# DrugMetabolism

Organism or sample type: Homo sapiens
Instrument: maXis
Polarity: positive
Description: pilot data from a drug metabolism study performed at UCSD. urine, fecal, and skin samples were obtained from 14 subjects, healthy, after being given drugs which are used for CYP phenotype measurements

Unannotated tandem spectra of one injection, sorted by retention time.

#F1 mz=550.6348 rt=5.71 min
(80.950,5)
(158.993,7)
(218.153,6)
(298.344,6)
(322.138,9)
(358.785,6)
(413.964,6)
(461.366,5)
(536.477,6)
(550.634,100)

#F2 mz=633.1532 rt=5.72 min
(290.958,10)
(351.173,8)
(356.077,10)
(357.075,7)
(358.074,8)
(443.275,7)
(527.433,8)
(574.853,7)
(630.447,7)
(633.153,100)

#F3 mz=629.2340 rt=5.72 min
(223.064,46)
(297.094,26)
(331.100,46)
(355.071,100)
(356.071,24)
(371.095,69)
(372.107,34)
(430.084,22)
(445.116,25)
(629.235,39)

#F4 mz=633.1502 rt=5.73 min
(223.058,4)
(285.005,3)
(355.062,3)
(356.063,2)
(357.072,5)
(371.105,3)
(373.099,6)
(429.089,2)
(447.122,2)
(633.152,100)

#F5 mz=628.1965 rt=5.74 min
(223.064,64)
(224.064,25)
(297.084,19)
(299.061,22)
(355.068,100)
(356.072,35)
(357.064,26)
(371.100,96)
(372.104,43)
(429.095,19)

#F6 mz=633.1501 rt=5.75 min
(223.063,3)
(286.011,3)
(297.085,3)
(331.103,3)
(357.059,4)
(371.099,4)
(372.102,3)
(373.097,5)
(431.094,2)
(633.149,100)

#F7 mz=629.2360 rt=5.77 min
(223.064,15)
(224.067,6)
(331.101,100)
(332.105,26)
(343.102,48)
(344.104,8)
(355.071,8)
(371.099,13)
(445.116,5)
(629.238,70)

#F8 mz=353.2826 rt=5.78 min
(99.063,11)
(113.077,11)
(117.071,18)
(177.166,15)
(180.869,11)
(295.276,17)
(313.296,33)
(331.299,23)
(351.188,13)
(353.280,100)

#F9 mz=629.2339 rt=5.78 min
(114.067,3)
(331.101,100)
(332.105,18)
(333.103,3)
(343.103,40)
(344.103,5)
(358.059,3)
(372.098,5)
(447.129,4)
(629.232,57)

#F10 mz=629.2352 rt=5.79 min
(265.168,5)
(331.101,100)
(332.105,23)
(332.187,6)
(343.101,58)
(344.102,11)
(371.093,5)
(373.100,5)
(627.498,7)
(629.237,70)

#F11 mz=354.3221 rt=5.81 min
(75.026,15)
(77.005,17)
(99.063,19)
(113.081,13)
(129.072,13)
(131.089,21)
(147.084,14)
(149.099,14)
(313.293,35)
(331.304,100)

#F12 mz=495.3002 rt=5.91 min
(80.948,12)
(169.025,5)
(284.704,4)
(363.782,5)
(381.802,4)
(397.801,5)
(459.426,6)
(470.994,7)
(479.413,6)
(495.296,100)

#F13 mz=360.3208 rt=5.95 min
(90.977,65)
(125.938,49)
(135.115,82)
(138.909,80)
(141.166,82)
(149.018,59)
(184.890,80)
(189.899,67)
(208.887,57)
(358.231,100)

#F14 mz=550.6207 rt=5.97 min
(80.046,4)
(244.843,4)
(259.077,4)
(275.123,4)
(376.743,4)
(383.217,5)
(391.776,5)
(415.044,5)
(547.388,6)
(550.627,100)

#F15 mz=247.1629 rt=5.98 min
(80.949,4)
(124.086,100)
(125.083,4)
(148.086,5)
(165.113,22)
(182.978,7)
(200.980,4)
(206.136,4)
(230.145,4)

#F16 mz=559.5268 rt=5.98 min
(80.940,64)
(115.077,76)
(204.982,78)
(335.231,100)
(339.070,82)
(384.805,71)
(395.235,69)
(539.394,84)
(556.398,82)
(557.377,76)

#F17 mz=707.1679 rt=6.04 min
(80.947,4)
(299.052,5)
(340.918,4)
(346.758,5)
(357.065,6)
(373.093,7)
(430.088,5)
(432.095,5)
(647.540,6)
(707.168,100)

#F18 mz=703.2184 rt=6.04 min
(223.064,36)
(298.091,28)
(299.060,33)
(355.068,100)
(359.032,39)
(371.101,52)
(372.102,28)
(429.087,47)
(445.130,27)
(446.122,30)

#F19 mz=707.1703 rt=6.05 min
(281.044,2)
(299.071,2)
(355.076,3)
(356.076,2)
(357.071,2)
(373.105,4)
(431.090,2)
(446.124,2)
(447.125,2)
(707.172,100)

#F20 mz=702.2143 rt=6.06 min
(223.061,32)
(297.085,43)
(355.070,100)
(356.068,57)
(371.099,87)
(372.104,44)
(373.099,32)
(429.080,40)
(430.093,30)
(445.120,42)

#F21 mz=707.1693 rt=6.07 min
(281.053,2)
(299.076,2)
(300.063,2)
(355.075,2)
(356.070,2)
(357.063,4)
(373.106,4)
(431.082,3)
(447.110,2)
(707.169,100)

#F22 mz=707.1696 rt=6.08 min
(167.054,3)
(355.061,3)
(361.030,4)
(373.094,8)
(374.093,4)
(430.093,4)
(448.127,4)
(588.569,4)
(647.541,4)
(707.168,100)

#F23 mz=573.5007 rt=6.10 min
(149.131,10)
(151.067,14)
(184.898,12)
(208.819,14)
(216.913,10)
(223.882,12)
(339.938,10)
(365.225,11)
(504.989,11)
(573.494,100)

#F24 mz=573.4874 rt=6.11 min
(80.950,80)
(178.998,100)
(185.009,86)
(216.921,78)
(260.934,65)
(264.121,65)
(342.769,84)
(493.175,73)
(539.323,73)
(571.631,98)

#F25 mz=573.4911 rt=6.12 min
(80.947,100)
(235.997,91)
(377.775,53)
(402.717,58)
(431.987,53)
(538.213,58)
(551.001,72)
(570.321,58)
(571.429,55)
(571.467,60)

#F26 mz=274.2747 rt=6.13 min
(99.078,10)
(124.091,17)
(211.888,10)
(218.979,11)
(256.263,5)
(274.273,100)

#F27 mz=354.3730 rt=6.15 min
(80.947,17)
(169.022,5)
(181.010,5)
(184.889,5)
(186.996,7)
(237.106,5)
(307.294,5)
(319.258,5)
(349.922,5)
(354.377,100)

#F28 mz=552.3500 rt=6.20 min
(281.300,3)
(282.309,4)
(309.170,4)
(314.285,4)
(333.864,4)
(437.200,6)
(506.832,4)
(517.456,3)
(543.989,4)
(550.630,100)

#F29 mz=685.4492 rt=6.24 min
(213.981,66)
(226.951,66)
(241.857,60)
(381.025,51)
(451.295,51)
(464.728,66)
(511.965,62)
(544.786,52)
(593.610,69)
(683.451,100)

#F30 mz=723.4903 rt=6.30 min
(398.824,4)
(439.201,5)
(551.328,9)
(553.283,4)
(607.404,8)
(640.938,4)
(663.454,21)
(664.462,6)
(685.435,100)
(686.433,29)

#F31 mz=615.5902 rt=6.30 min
(175.130,93)
(184.964,95)
(187.944,83)
(256.818,70)
(311.295,78)
(408.938,88)
(493.397,100)
(569.004,85)
(613.073,98)
(613.432,93)

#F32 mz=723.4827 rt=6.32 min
(495.267,4)
(496.268,4)
(551.320,5)
(607.396,7)
(663.453,25)
(664.462,14)
(665.460,4)
(685.436,100)
(686.439,35)
(687.450,5)

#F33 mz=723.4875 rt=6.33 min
(495.261,5)
(551.322,5)
(607.397,6)
(608.382,5)
(663.455,24)
(664.462,6)
(685.438,100)
(686.442,31)
(687.464,3)
(704.442,2)

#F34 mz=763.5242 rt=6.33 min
(101.071,100)
(132.984,13)
(184.073,56)
(268.910,13)
(372.050,12)
(413.029,12)
(578.770,12)
(647.574,38)
(761.462,15)
(761.612,14)

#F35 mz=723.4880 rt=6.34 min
(495.258,4)
(551.326,8)
(607.390,6)
(608.398,7)
(663.457,21)
(664.458,16)
(665.468,5)
(685.437,100)
(686.442,27)
(687.441,6)

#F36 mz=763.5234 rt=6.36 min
(101.042,11)
(101.071,100)
(184.071,34)
(226.063,12)
(258.824,9)
(321.895,11)
(420.770,9)
(647.562,38)
(648.558,10)
(760.579,30)

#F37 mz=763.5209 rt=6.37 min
(101.069,93)
(184.072,100)
(184.890,12)
(501.041,13)
(548.763,12)
(553.292,12)
(572.212,13)
(588.933,11)
(647.562,43)
(662.527,12)

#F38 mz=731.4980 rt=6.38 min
(254.829,7)
(365.230,8)
(666.978,7)
(680.041,7)
(684.272,7)
(686.444,77)
(687.444,100)
(688.453,37)
(693.131,8)
(729.644,10)

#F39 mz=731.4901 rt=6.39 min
(184.073,8)
(198.865,7)
(279.095,9)
(283.842,10)
(402.721,8)
(539.891,8)
(653.166,8)
(686.442,68)
(687.445,100)
(688.438,47)

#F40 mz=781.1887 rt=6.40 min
(184.071,9)
(281.053,8)
(297.081,8)
(299.064,10)
(355.072,9)
(371.100,8)
(372.096,12)
(373.104,10)
(445.119,9)
(781.187,100)

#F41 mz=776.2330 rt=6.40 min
(223.064,29)
(297.079,22)
(299.061,26)
(300.065,29)
(355.069,100)
(356.073,34)
(371.101,40)
(372.098,28)
(445.117,44)
(446.111,23)

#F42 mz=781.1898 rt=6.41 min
(300.059,4)
(355.066,8)
(356.069,5)
(357.067,5)
(371.103,9)
(372.104,7)
(373.100,6)
(446.117,8)
(447.119,5)
(781.189,100)

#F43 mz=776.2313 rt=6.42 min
(299.060,41)
(341.016,32)
(355.069,57)
(356.069,30)
(371.101,100)
(372.103,39)
(373.099,25)
(429.088,27)
(445.114,34)
(446.121,27)

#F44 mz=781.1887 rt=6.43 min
(223.062,7)
(299.059,5)
(355.073,4)
(357.065,6)
(360.032,3)
(371.101,12)
(372.105,12)
(373.095,11)
(447.116,5)
(781.188,100)

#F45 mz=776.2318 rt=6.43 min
(281.052,22)
(299.060,29)
(355.069,86)
(356.069,30)
(359.027,23)
(371.099,100)
(373.092,31)
(429.087,34)
(430.097,24)
(445.118,22)

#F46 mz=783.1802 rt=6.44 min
(124.089,6)
(184.073,24)
(223.060,5)
(373.114,5)
(374.097,5)
(448.109,4)
(551.328,4)
(781.188,100)
(781.403,5)
(783.191,52)

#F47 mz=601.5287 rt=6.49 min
(80.948,12)
(198.855,14)
(271.079,8)
(309.296,9)
(371.823,13)
(436.238,10)
(536.787,9)
(599.376,10)
(599.521,11)
(601.528,100)

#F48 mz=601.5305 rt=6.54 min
(193.014,15)
(229.011,9)
(245.859,10)
(281.874,8)
(389.299,10)
(416.847,8)
(427.162,14)
(558.497,11)
(598.583,8)
(601.530,100)

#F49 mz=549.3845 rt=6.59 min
(198.856,35)
(210.987,44)
(244.970,55)
(253.881,35)
(305.166,37)
(351.947,34)
(456.851,35)
(471.983,42)
(546.350,34)
(549.379,100)

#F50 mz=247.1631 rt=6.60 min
(98.036,6)
(107.967,9)
(124.063,14)
(124.085,100)
(148.087,32)
(158.069,6)
(164.966,6)
(206.111,6)
(206.148,12)
(213.002,6)

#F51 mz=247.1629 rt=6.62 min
(80.948,16)
(124.045,8)
(124.086,100)
(125.090,7)
(131.934,7)
(148.086,6)
(206.142,4)
(227.925,4)
(228.232,5)
(247.165,12)

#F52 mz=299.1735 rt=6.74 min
(90.977,82)
(184.889,100)
(255.284,24)
(297.133,45)

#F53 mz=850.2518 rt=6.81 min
(266.997,27)
(281.050,27)
(282.048,26)
(299.066,33)
(355.070,82)
(356.067,49)
(371.102,100)
(372.093,20)
(431.100,21)
(445.128,34)

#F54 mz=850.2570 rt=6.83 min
(281.054,35)
(299.064,45)
(341.023,22)
(355.067,100)
(357.067,25)
(371.099,68)
(372.110,32)
(373.083,20)
(445.118,30)
(447.121,21)

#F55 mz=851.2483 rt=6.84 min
(223.063,58)
(226.951,38)
(281.052,52)
(299.060,42)
(355.066,100)
(357.062,34)
(371.105,71)
(372.095,48)
(429.085,48)
(430.094,34)

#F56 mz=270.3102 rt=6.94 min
(80.947,71)
(113.133,100)
(186.242,79)
(187.226,61)
(215.089,58)
(228.977,50)
(267.274,87)

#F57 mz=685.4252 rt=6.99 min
(312.318,9)
(317.326,9)
(404.288,10)
(457.181,10)
(471.677,8)
(514.936,11)
(647.352,9)
(683.359,9)
(683.510,8)
(685.435,100)

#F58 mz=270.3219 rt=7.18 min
(186.217,100)
(254.255,50)

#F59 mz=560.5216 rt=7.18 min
(80.947,45)
(196.869,26)
(205.114,24)
(216.925,23)
(307.090,22)
(317.096,20)
(330.850,21)
(532.019,24)
(556.438,21)
(560.515,100)

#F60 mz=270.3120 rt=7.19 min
(82.945,6)
(83.021,7)
(254.147,9)
(254.249,8)
(270.313,100)

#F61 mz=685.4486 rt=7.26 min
(216.918,11)
(283.844,8)
(287.957,9)
(288.829,9)
(325.279,9)
(340.917,7)
(392.916,7)
(537.721,8)
(683.509,8)
(685.439,100)

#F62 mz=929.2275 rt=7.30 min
(132.987,6)
(360.024,10)
(371.108,17)
(372.098,6)
(373.091,11)
(513.669,6)
(522.133,6)
(600.854,6)
(630.172,8)
(929.230,100)

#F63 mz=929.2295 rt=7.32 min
(299.058,17)
(300.064,12)
(359.019,10)
(371.834,12)
(372.098,12)
(373.092,11)
(579.159,10)
(580.849,12)
(667.775,11)
(929.223,100)

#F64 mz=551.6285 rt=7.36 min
(213.978,30)
(282.279,34)
(284.806,26)
(298.339,100)
(299.093,34)
(312.179,26)
(314.081,26)
(411.976,38)
(424.804,32)
(442.150,30)

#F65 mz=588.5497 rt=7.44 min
(90.976,29)
(200.952,32)
(216.921,23)
(334.831,21)
(459.777,33)
(510.800,21)
(524.990,28)
(585.450,40)
(586.453,33)
(588.558,100)

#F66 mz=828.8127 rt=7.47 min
(216.917,17)
(226.949,100)
(276.969,15)
(289.907,16)
(316.849,13)
(352.901,34)
(354.892,17)
(420.889,15)
(556.855,18)
(692.824,20)

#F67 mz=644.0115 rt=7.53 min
(80.933,8)
(89.069,10)
(214.825,10)
(234.157,17)
(512.716,8)
(556.829,10)
(578.722,9)
(585.392,9)
(618.713,9)
(644.009,100)

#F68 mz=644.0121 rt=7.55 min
(188.921,8)
(200.886,10)
(265.959,9)
(318.843,11)
(448.883,8)
(498.743,9)
(548.543,8)
(568.135,9)
(588.189,9)
(644.008,100)
